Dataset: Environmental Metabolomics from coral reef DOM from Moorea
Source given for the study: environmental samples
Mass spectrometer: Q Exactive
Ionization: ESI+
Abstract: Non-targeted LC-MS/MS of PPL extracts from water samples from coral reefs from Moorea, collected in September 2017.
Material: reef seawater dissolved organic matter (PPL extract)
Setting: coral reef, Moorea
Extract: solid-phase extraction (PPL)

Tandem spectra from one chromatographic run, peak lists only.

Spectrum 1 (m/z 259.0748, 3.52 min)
strong (>30%): 142.0322
medium (5-30%): 80.0497 114.0373 170.0271 199.0537 259.0745

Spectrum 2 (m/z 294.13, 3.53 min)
strong (>30%): 276.1225 294.1332
medium (5-30%): 138.1277 230.1177 248.1277
weak (<5%): 258.1124

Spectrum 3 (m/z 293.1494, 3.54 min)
strong (>30%): 275.1389 293.1499
medium (5-30%): 247.1448 261.1236
weak (<5%): 85.0286 127.0390 229.1366 233.1321 248.1283 249.1602 257.1295 275.1036 276.1230

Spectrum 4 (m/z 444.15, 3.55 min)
strong (>30%): 285.1115 299.1275 317.1019 317.1384 327.1230 331.1177 335.1129 345.0964 345.1337 363.1046 363.1476 373.1286 381.1142 391.0926 391.1438 409.1037 409.1517 427.1252

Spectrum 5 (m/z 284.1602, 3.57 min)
strong (>30%): 284.1603
medium (5-30%): 170.0924 248.1404 266.1504
weak (<5%): 110.0713 111.0805 126.1026 156.0770 204.1503 206.1296 222.1612 224.1030 224.1633 240.1352 240.1706 252.1369 266.1029 267.1307

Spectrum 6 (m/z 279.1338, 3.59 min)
strong (>30%): 261.1235 279.1343
medium (5-30%): 149.0236 173.0960 229.0974 233.1285 234.1120 243.1122 247.1080 247.1442 261.1596 262.1077
weak (<5%): 124.0759 145.1015 188.1077 215.1048 218.1187 219.1132

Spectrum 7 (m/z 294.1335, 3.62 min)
strong (>30%): 276.1226 294.1332
medium (5-30%): 87.0442 155.1068 230.1176 241.1437 248.1278
weak (<5%): 216.1020 258.1124 262.1074

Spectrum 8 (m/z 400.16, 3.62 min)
strong (>30%): 301.1069 319.1178 337.1285 347.1127 365.1236 383.1341 400.1575
medium (5-30%): 215.1065 255.1012 259.0968 273.1123 291.1221 301.1428 305.1018 329.1018 347.1498 365.0855 365.1607

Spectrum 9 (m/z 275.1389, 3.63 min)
strong (>30%): 231.1494 275.1392
medium (5-30%): 189.1388 257.1287

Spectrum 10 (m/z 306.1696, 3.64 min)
strong (>30%): 306.1702
medium (5-30%): 96.0808 228.1383 256.1332 274.1441 288.1596
weak (<5%): 119.0854 143.0857 173.0598 177.0907 205.0858 214.0861 228.1033 260.1653 262.1805 274.1078 288.1244 288.1948

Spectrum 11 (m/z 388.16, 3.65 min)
strong (>30%): 89.0597 289.1067 307.1170 325.1277 335.1123 353.1234 371.1326
medium (5-30%): 247.0964 261.1119 271.0964 293.1014 307.0807 311.1116 317.1023 317.1387 335.1493 353.0859 388.1624

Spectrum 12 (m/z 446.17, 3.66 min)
strong (>30%): 287.0909 305.1018 319.1175 333.0972 347.1125 351.1074 365.1236 375.1469 383.1332 393.1136 393.1567 411.1270 429.1369
medium (5-30%): 215.1074 259.0972 273.1120 301.1069 375.1029

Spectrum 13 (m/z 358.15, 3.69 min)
strong (>30%): 277.1073 295.1176 305.1018 305.1380 323.1127 323.1494 341.1241
medium (5-30%): 173.0966 189.0911 217.0867 231.1020 249.1121 259.0963 259.1342 263.0903 264.1221 277.1432 340.1372

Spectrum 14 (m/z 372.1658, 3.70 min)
strong (>30%): 101.0598 273.1123 291.1228 309.1339 319.1176 337.0916 337.1286 355.1397
medium (5-30%): 217.0864 227.1068 231.1019 245.1172 266.1022 277.1079 291.0868 301.1075 309.0966 355.1019

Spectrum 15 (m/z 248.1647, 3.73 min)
strong (>30%): 248.1644
medium (5-30%): 230.1175
weak (<5%): 146.0960 188.1066 202.1224 231.0688

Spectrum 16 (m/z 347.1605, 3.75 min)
strong (>30%): 315.1335 347.1609
medium (5-30%): 241.0974 242.1045 283.1070
weak (<5%): 287.1388

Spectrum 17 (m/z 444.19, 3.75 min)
strong (>30%): 257.1166 299.1275 317.1021 317.1385 327.1225 331.1176 345.0966 345.1335 363.1070 363.1447 373.1282 381.1132 391.0997 391.1393 409.1115 409.1587 427.1213 444.1940

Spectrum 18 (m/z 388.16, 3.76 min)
strong (>30%): 261.1126 289.1068 307.1174 325.1281 335.1125 353.1235 371.1328 388.1656
medium (5-30%): 173.0963 243.1019 247.0965 275.0914 279.1231 293.1021 317.1021 317.1390 335.1494 353.1600

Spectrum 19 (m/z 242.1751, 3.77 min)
strong (>30%): 196.1696 242.1744
medium (5-30%): 180.1745 182.0811 192.0654 210.0762
weak (<5%): 85.0887 107.0856

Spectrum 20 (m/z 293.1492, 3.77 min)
strong (>30%): 248.1281 293.1506
medium (5-30%): 124.0757 152.0705 174.0915 192.1021 202.1226 204.1384 206.1045 230.1175 247.1434 261.1232 275.1390 276.1227
weak (<5%): 176.1064 243.1124 249.1605 258.1114

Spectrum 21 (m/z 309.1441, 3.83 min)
strong (>30%): 218.1178 246.1125 291.1326 292.1177 309.1441
medium (5-30%): 121.0648 138.0915 147.1170 172.0605 175.1115 201.0909 202.1228 245.1309 249.1224 264.1230 274.1075 277.1183 291.1711

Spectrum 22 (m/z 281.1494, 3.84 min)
strong (>30%): 281.1497
medium (5-30%): 122.0601 124.0758 189.0905 190.1228 208.1332 236.1281 249.1237 253.1546 263.1389 263.1753 264.1226 266.1625
weak (<5%): 96.0809 175.0758 175.1111 217.1195 231.1494

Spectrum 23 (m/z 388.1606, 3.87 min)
strong (>30%): 261.1124 289.1070 307.1176 325.1283 335.1124 335.1494 353.1236 371.1324
medium (5-30%): 173.0965 243.1022 247.0966 275.0917 279.1223 293.1018 317.1021 317.1389 339.1077 353.1598

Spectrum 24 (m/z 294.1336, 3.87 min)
strong (>30%): 262.1072 294.1331
medium (5-30%): 160.0755 174.0911 188.0705 202.0861 230.0812 234.1128 248.1277 276.1234
weak (<5%): 189.0781

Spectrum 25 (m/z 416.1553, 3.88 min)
strong (>30%): 289.1075 317.1025 317.1394 335.1128 335.1499 353.1229 363.1073 363.1453 381.1184 381.1568 399.1224
medium (5-30%): 243.1021 245.1171 261.1123 303.0862 307.1182 321.0970 345.1342

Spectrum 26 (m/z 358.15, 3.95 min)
strong (>30%): 89.0598 103.0754 133.0860 147.1017 295.1173 323.1126 341.1231 341.2165
medium (5-30%): 177.1127 231.1022 249.1115 259.0971 277.1071 277.1431 305.1021 305.1381 323.1486 341.1588

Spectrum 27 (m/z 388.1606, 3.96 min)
strong (>30%): 289.1066 293.1015 307.1173 325.1278 326.0204 335.1123 335.1491 353.1231 353.1599 371.0438 371.1315
medium (5-30%): 247.0958 261.1121 275.0914 279.1223 289.1433 317.1068 317.1384

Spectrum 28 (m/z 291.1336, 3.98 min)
strong (>30%): 245.1294 291.1339
medium (5-30%): 124.0758 215.1185 246.1123 259.1082 259.1444 273.1228 274.1071
weak (<5%): 136.0756 157.1013 185.0957 200.1072 202.1229 228.1022 231.1130 247.1440 273.1571

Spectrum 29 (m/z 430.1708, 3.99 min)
strong (>30%): 303.1226 317.1020 331.1175 335.1126 349.1280 359.1125 367.1400 377.1229 395.1330 413.1433
medium (5-30%): 271.0964 285.1124 289.1068 313.1070 331.1546 359.1500 363.1059 377.1612

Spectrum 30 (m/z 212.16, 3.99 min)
strong (>30%): 180.1383 195.1618
medium (5-30%): 151.1355 166.1593 194.1539
weak (<5%): 178.1590 180.1028

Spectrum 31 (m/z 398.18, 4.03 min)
strong (>30%): 299.1272 317.1019 317.1389 335.1128 345.1335 363.1068 363.1448 381.1180 381.1566 398.1790
medium (5-30%): 229.1217 271.1328 303.1226 327.1225 335.1495 366.1190 380.1294 380.1768

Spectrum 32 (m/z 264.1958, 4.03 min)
strong (>30%): 264.1958
medium (5-30%): 98.0964 107.0855 121.1012 124.1121 232.1451
weak (<5%): 93.0699 105.0699 123.1168 149.0962 165.1510 167.1068 204.1004 218.1165 220.2061 246.1113 246.1497 246.1855

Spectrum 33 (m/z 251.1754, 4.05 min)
strong (>30%): 233.1651 251.1754
medium (5-30%): 101.0598 205.1701
weak (<5%): 234.1125

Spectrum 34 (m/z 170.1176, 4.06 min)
strong (>30%): 79.0544 83.0857 97.1012 107.0856 124.1121 125.0961 135.0804 142.1228 170.1177
medium (5-30%): 81.0700 86.0602 93.0699 100.0757 100.1121 109.1013 111.0804 152.1068 153.0911

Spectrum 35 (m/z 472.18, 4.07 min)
strong (>30%): 327.1225 373.1276 391.1392 409.1517 419.1305 437.1460
medium (5-30%): 285.1122 299.1278 331.1172 341.1020 345.1332 355.1172 377.1219 401.1672 405.1168 423.1300 447.3476 455.1573

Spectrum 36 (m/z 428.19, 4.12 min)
strong (>30%): 241.1226 287.1280 301.1073 301.1430 311.1278 319.1184 329.1015 329.1386 347.1125 347.1497 357.1340 365.1234 375.1067 375.1452 393.1170 393.1560 411.1289 411.1689

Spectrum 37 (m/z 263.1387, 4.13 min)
strong (>30%): 263.1393
medium (5-30%): 152.0707
weak (<5%): 81.0701 96.0809 109.0649 110.0601 124.0756 171.1169 175.1118 176.1069 189.0897 203.1039 217.1233 218.1175 219.1495 231.1169 245.1283 246.1126

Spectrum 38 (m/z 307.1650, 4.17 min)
strong (>30%): 289.1544 307.1651
medium (5-30%): 229.1347 261.1600 275.1389

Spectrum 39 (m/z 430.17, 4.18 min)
strong (>30%): 289.1092 303.1249 317.1040 331.1196 335.1149 349.1308 359.1518 367.1422 377.1254 377.1634 395.1315 395.1751 413.1427
medium (5-30%): 243.1007 285.1147 321.1357 331.1560 359.1143

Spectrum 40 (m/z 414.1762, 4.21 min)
strong (>30%): 287.1277 315.1226 333.1334 343.1177 351.1445 361.1284 379.1392 397.1510
medium (5-30%): 227.1069 273.1122 301.1071 305.1376 319.1174 333.0962 351.1071 361.1663 379.1004 414.1727

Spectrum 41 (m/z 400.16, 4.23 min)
strong (>30%): 273.1122 301.1071 319.1174 337.1280 347.1121 347.1493 365.1229 365.1607 383.1304
medium (5-30%): 215.1069 277.1071 287.0913 291.1223 301.1430 305.1019 319.1539 323.1136 329.1385

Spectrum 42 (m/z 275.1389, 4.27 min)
strong (>30%): 230.1177 275.1392
medium (5-30%): 122.0601 133.1012 136.0758 159.1168 161.0962 187.1118 188.1071 190.1230 202.1225 204.1385 232.1335
weak (<5%): 94.0652 145.1010 157.1012 257.1273 258.1114

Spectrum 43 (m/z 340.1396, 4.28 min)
strong (>30%): 166.1228 248.0915 266.1024 305.1385 308.1125 322.1293 323.1515 340.1402
medium (5-30%): 183.0653 213.0753 262.1082 276.1243 280.1186 287.1279 290.1026 305.1022 322.1664 323.1135

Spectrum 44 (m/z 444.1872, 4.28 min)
strong (>30%): 285.1126 303.1224 317.1387 331.1176 345.1336 349.1284 363.1066 363.1443 373.1282 381.1600 391.1394 409.1085 409.1538 427.1663 444.1859
medium (5-30%): 299.1275 327.1229 381.1098

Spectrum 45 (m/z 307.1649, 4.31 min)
strong (>30%): 289.1542 307.1651
medium (5-30%): 257.1286 275.1390 289.1148
weak (<5%): 145.1011 147.0918 173.0957 201.0898 201.1262 215.1042 229.1374 243.1004 260.1154 261.1201 262.1435 275.1030 290.1386

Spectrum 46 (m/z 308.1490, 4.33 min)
strong (>30%): 230.1176 290.1384 308.1487
medium (5-30%): 258.1124 262.1436 276.1225

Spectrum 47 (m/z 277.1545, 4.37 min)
strong (>30%): 130.0863 232.1333 277.1545
medium (5-30%): 120.0808 147.1168 157.0760 161.1325 189.1275 190.1227 204.1382 245.1286
weak (<5%): 121.0648 217.1003 259.1434

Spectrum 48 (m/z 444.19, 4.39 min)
strong (>30%): 303.1226 317.1387 331.1176 345.1338 349.1289 363.1442 373.1260 381.1584 391.1387 409.1512 427.1657
medium (5-30%): 285.1119 299.1277 317.1014 327.1230 363.1064 377.1243 381.1108

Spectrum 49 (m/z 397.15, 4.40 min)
strong (>30%): 213.0912 227.1071 229.1222 241.1222 255.1022 269.1172 273.1126 287.1283 301.1075 315.1230 319.1195 333.1351 361.1289 362.1278 365.1301 379.1393 380.1310 397.1524

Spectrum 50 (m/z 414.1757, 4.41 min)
strong (>30%): 315.1225 319.1178 333.1335 351.1447 361.1283 379.1393 397.1507
medium (5-30%): 227.1074 255.1015 273.1122 287.1277 301.1068 333.0963 343.1172 361.1660 365.1240 379.1007 414.1705

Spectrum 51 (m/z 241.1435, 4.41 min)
strong (>30%): 101.0234 123.1169 223.1331 241.1436
medium (5-30%): 81.0701 85.0286 107.0856 109.0649 121.0649 121.1013 123.0805 125.0962 139.1118 165.0911 167.0703 181.0859 205.1225
weak (<5%): 93.0700

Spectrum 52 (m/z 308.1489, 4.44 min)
strong (>30%): 290.1385 308.1489
medium (5-30%): 122.0601 230.1177 248.1277 258.1114 262.1438 276.1224
weak (<5%): 202.1227 290.1048 291.1334

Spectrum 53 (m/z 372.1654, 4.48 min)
strong (>30%): 291.1224 309.1328 319.1174 337.1279 337.1647 355.1386
medium (5-30%): 203.1065 231.1016 245.1176 259.0963 263.1276 273.1122 277.1069 291.1581 295.1176 305.1018 309.0963 319.1541

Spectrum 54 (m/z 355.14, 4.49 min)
strong (>30%): 161.0959 173.0959 187.1120 189.0909 203.1064 217.1220 231.1014 245.1171 259.0965 263.1261 273.1126 277.1078 291.1234 309.1339 319.1173 337.1293 338.1221 355.1364

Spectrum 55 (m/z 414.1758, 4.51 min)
strong (>30%): 287.1277 315.1223 319.1178 333.1333 351.1441 361.1282 361.1659 379.1387 397.1496
medium (5-30%): 273.1122 301.1070 305.1384 337.1290 343.1175 343.1546 365.1244 379.1771 414.1708

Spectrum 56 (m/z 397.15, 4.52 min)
strong (>30%): 173.0960 201.0909 227.1070 229.1224 255.1012 273.1125 287.1281 301.1075 315.1226 319.1191 333.1335 361.1268 361.1649 362.1244 365.1309 379.1363 380.1310 397.1495

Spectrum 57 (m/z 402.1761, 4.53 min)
strong (>30%): 261.1122 289.1069 303.1225 307.1174 321.1333 339.1440 349.1281 367.1392 385.1493
medium (5-30%): 243.1015 275.1276 321.0964 325.1288 331.1176 335.1126 349.1653 353.1238 367.1010

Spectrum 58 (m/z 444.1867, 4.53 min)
strong (>30%): 141.0546 205.1073 303.1227 317.1391 331.1176 345.1337 349.1286 363.1445 373.1280 381.1583 391.1380 409.1507
medium (5-30%): 119.0705 243.1017 299.1277 313.1070 395.1342 427.1638

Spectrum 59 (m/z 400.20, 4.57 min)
strong (>30%): 102.0914 301.1069 301.1432 305.1018 319.1176 319.1542 329.1385 337.1281 347.1123 347.1497 365.1231 365.1605 383.1339 383.1712
medium (5-30%): 273.1124 287.0915 287.1277 291.1232

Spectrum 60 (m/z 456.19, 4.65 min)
strong (>30%): 329.1381 343.1177 357.1329 361.1284 375.1445 393.1558 403.1349 421.1494 439.1602
medium (5-30%): 227.1069 241.1219 269.1173 297.1115 311.1275 315.1221 379.1395 385.1237 403.1782
